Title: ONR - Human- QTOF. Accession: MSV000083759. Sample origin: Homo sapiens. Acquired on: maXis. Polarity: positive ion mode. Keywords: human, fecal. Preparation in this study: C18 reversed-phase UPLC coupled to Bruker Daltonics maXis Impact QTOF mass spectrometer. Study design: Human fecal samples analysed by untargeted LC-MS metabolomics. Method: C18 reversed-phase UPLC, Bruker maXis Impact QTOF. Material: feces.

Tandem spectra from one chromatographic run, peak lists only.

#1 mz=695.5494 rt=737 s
695.5481=100;
692.4797=15;
692.9828=9;
693.4839=6;
692.5514=2;
693.9869=2;
117.0900=2;
692.8048=2;
693.5556=1;
692.6020=1;
175.1330=1;
311.3018=1;
186.1279=1;
692.1223=1;
693.1254=1;
691.8254=1;
236.1798=1;
666.8004=1;
447.2889=1

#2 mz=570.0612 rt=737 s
570.0596=100;
264.2700=10;
265.2721=5;
566.6281=4;
292.2965=4;
551.5637=4;
567.4365=4;
295.1547=3;
550.5542=3;
298.3134=3;
287.1925=2;
568.4558=2;
567.3597=2;
253.2771=2

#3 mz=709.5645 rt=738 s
709.5642=100;
706.4878=11;
706.8214=7;
706.1525=7;
707.1562=3;
707.4887=1;
707.8254=1

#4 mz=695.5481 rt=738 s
695.5470=100;
692.4760=21;
692.9804=15;
693.4810=9;
693.9844=3;
692.5490=2;
117.0900=2;
693.5732=2;
157.1030=1;
627.4365=1;
692.1376=1;
693.4134=1;
233.1779=1;
692.6919=1;
215.1437=1;
287.1954=1;
693.1492=1;
380.7498=1

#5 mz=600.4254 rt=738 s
600.4263=100;
598.4466=4;
288.1979=3

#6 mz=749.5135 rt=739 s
749.5153=100;
747.5277=11;
747.5853=10;
227.2028=8;
311.2975=5;
745.8347=4;
706.1553=4;
746.5166=3;
725.4987=3;
706.4858=3;
747.0195=3;
283.2667=2;
479.3292=2;
746.0078=2;
706.8245=2;
690.6067=2;
725.1710=1;
688.5659=1;
747.7525=1;
687.5688=1;
325.2175=1;
746.1841=1

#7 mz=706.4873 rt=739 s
706.4869=100;
703.5054=3;
227.2012=2;
311.2961=2;
283.2645=2;
255.2335=2;
704.5114=2;
686.8121=1;
687.1428=1;
704.8212=1;
639.5339=1;
704.0057=1;
284.2699=1;
686.4839=1;
312.3013=1

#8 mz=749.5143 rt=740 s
749.5127=100;
747.5255=12;
706.4839=4;
746.5028=4;
745.8448=3;
706.8229=3;
311.2946=3;
725.5030=3;
479.3204=2;
227.2006=2;
746.1729=2;
706.1620=2;
687.5598=2;
730.8367=2;
725.8317=2;
747.0256=2;
683.5051=1

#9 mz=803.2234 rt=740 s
803.2224=100;
799.5496=9;
799.8760=5;
801.5591=4;
800.5435=4;
800.0536=3;
800.2073=2;
749.5084=1;
233.1802=1;
749.8541=1;
706.1508=1;
800.8653=1;
799.2050=1;
741.6971=1;
801.0488=1;
209.0808=1;
776.0195=1;
686.4839=1;
750.1708=1;
727.4725=1

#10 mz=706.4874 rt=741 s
706.4874=100;
703.5018=3;
704.5030=1;
283.2661=1;
704.8129=1;
686.8062=1;
227.2025=1;
311.2955=1;
686.4702=1;
255.2334=1;
687.1378=1;
175.1311=1;
639.5405=1

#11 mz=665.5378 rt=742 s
665.5377=100;
663.4320=3;
523.4767=2;
663.6943=1;
524.4814=1;
663.9428=1

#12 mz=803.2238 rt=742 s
803.2238=100;
799.5486=11;
800.5549=4;
799.2121=4;
800.0605=4;
799.8840=3;
799.6234=3;
801.5586=3;
800.2214=2;
801.0668=2;
800.6174=1;
800.0020=1;
479.3263=1;
749.4981=1;
800.6780=1;
801.1919=1;
784.2190=1;
784.8663=1;
798.9047=1;
801.4340=1;
749.1895=1;
799.7853=1;
800.8567=1

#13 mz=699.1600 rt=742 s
696.1387=100;
696.5491=89;
696.4721=86;
695.5475=83;
696.8085=50;
697.5504=30;
175.1339=28;
697.1380=27;
117.0926=26;
697.4679=20;
695.4751=11;
429.2849=9;
186.1227=8;
233.1736=8;
115.0786=8;
487.3250=8;
389.2578=6;
696.7156=6;
157.1042=6;
696.9849=6;
331.2094=6;
697.2098=6;
313.1983=6

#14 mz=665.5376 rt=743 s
665.5374=100;
663.4352=1;
523.4751=1

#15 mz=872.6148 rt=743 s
872.6155=100;
843.5899=6;
844.0994=5;
870.5975=2;
533.2631=2;
844.5974=2;
173.1551=1;
869.6828=1;
593.2837=1;
871.1024=1;
869.5894=1;
868.9342=1;
869.2464=1;
592.2784=1;
870.6710=1;
870.5450=1;
479.3206=1;
706.1508=1

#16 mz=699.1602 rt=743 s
696.4709=100;
696.1360=74;
696.8043=65;
696.5495=41;
695.5511=31;
697.1393=24;
175.1344=19;
117.0913=18;
697.4780=17;
697.5483=14;
697.2159=9;
313.1991=8;
233.1783=8;
351.2325=6;
545.3728=6;
371.2426=6;
291.2205=6;
311.3009=5;
695.8137=5;
186.1280=5;
696.9787=5

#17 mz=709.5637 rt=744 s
706.4865=100;
709.5638=74;
706.8207=63;
706.1517=60;
707.1549=32;
707.4893=12;
707.8246=4

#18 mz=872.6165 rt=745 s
872.6157=100;
843.6024=2;
844.1013=1;
593.2769=1;
533.2622=1;
869.6633=1;
870.6871=1;
870.6021=1;
871.0838=1

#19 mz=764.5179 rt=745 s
764.5165=100;
761.5930=56;
762.5986=33;
706.8171=8;
706.1505=7;
706.4849=7;
707.1602=6;
762.5273=4;
707.4958=2;
739.5020=2;
762.8251=2;
744.8552=2

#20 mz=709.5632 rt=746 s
706.4868=100;
706.8212=66;
706.1527=61;
707.1558=34;
709.5634=19;
707.4896=14;
707.8267=4

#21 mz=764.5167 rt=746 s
764.5166=100;
761.5945=54;
762.5980=28;
706.4838=10;
706.1499=7;
762.5164=5;
706.8196=4;
707.1447=3;
707.4864=2;
215.1301=2;
745.5114=2

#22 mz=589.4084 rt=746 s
589.4088=100;
587.4157=15;
587.5587=4;
587.4861=2;
586.4163=2

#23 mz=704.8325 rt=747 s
639.5374=100;
701.4810=79;
701.8119=54;
701.1456=48;
652.7747=44;
640.5381=38;
686.4766=36;
702.9965=35;
702.5085=33;
175.1342=31;
700.8051=27;
371.2389=26

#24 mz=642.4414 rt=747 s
642.4407=100;
639.5283=12;
640.5359=7;
639.4105=7;
311.2937=6;
283.2705=4;
227.2031=4;
640.4217=3;
131.1039=3;
479.3318=3;
81.0305=2;
255.2397=2;
471.3185=2;
480.3281=2;
407.7772=2

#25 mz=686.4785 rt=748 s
686.4786=100;
683.4388=2;
164.0120=2;
683.4914=1;
479.3283=1;
523.4739=1;
620.4265=1;
643.4345=1;
684.5104=1;
120.9673=1;
145.0853=1;
545.4595=1;
684.9557=1;
173.1538=1;
683.5667=1;
395.2348=1;
683.6915=1;
621.4491=1;
325.2109=1

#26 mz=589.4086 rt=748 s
589.4099=100;
587.4163=13;
587.5568=8;
587.5063=3;
123.0430=2;
479.3212=2

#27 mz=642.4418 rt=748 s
642.4413=100;
639.5223=7;
639.4132=6;
479.3309=3;
311.2952=3;
131.1087=3;
640.4197=3;
640.5369=3;
164.1110=2;
163.0756=2;
181.0834=2;
227.2017=2;
429.2902=2;
157.1231=2

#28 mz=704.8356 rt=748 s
701.4831=100;
639.5386=81;
701.1445=68;
175.1346=41;
117.0934=39;
702.5137=36;
702.9875=33;
640.5440=25;
701.8084=23;
702.1451=21

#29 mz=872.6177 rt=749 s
872.6170=100;
593.2775=1;
173.1538=1

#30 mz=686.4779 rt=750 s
686.4794=100;
164.0105=1;
523.4788=1;
545.4532=1;
683.4417=1;
117.0912=1;
115.1133=1;
479.3284=1;
370.2608=1;
546.4514=1;
175.1324=1;
109.1020=1;
173.1571=1

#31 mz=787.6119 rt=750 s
787.6088=100;
784.2074=17;
784.5355=13;
784.8705=8;
783.8757=7;
785.5357=7;
786.0474=4;
785.2112=4;
175.1378=2;
785.3890=2;
783.7822=2;
785.8998=2

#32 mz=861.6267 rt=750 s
173.1546=100;
115.1114=68;
231.1953=37;
858.5963=18;
185.1355=18;
214.1557=16;
429.2811=16;
858.1046=14;
117.0910=13;
371.2441=13;
487.3286=13;
479.3237=11;
601.4353=11;
706.1489=9;
857.5868=9;
175.1315=9;
803.2199=9;
803.5466=8;
311.2208=8;
707.5042=7;
859.5799=7;
543.3881=6;
369.2651=6;
857.9115=6;
857.6549=6;
387.2771=6;
859.8967=6;
313.1984=6;
803.8852=6;
347.2792=5

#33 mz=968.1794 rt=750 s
968.1805=100;
935.6544=2;
927.2667=2

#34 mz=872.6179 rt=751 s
872.6173=100;
593.2737=1;
173.1555=1

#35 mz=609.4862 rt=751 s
327.2297=100;
609.4863=40;
328.2307=19;
607.4984=18

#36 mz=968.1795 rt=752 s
967.6774=100;
968.1792=89;
967.1680=3;
968.0289=1

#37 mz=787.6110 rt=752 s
787.6102=100;
784.5394=20;
784.2034=10;
783.8684=9;
784.8664=6;
785.2003=6;
786.0492=5;
785.5496=4;
703.5424=3;
772.5450=2

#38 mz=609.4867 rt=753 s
327.2298=100;
609.4839=38;
328.2332=23;
607.4937=13;
329.2312=3

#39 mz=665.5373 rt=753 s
665.5378=100;
663.4335=17;
523.4755=14;
663.6904=6;
524.4767=5;
662.5443=5;
609.4846=3;
663.1173=3;
642.4361=3;
642.0983=3;
642.7837=3;
662.1193=3;
524.3253=3

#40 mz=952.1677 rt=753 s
952.1660=100;
872.6184=10;
873.1115=5;
873.6397=4;
131.1043=2;
949.6564=2;
950.6613=2;
950.2996=2;
950.3469=2
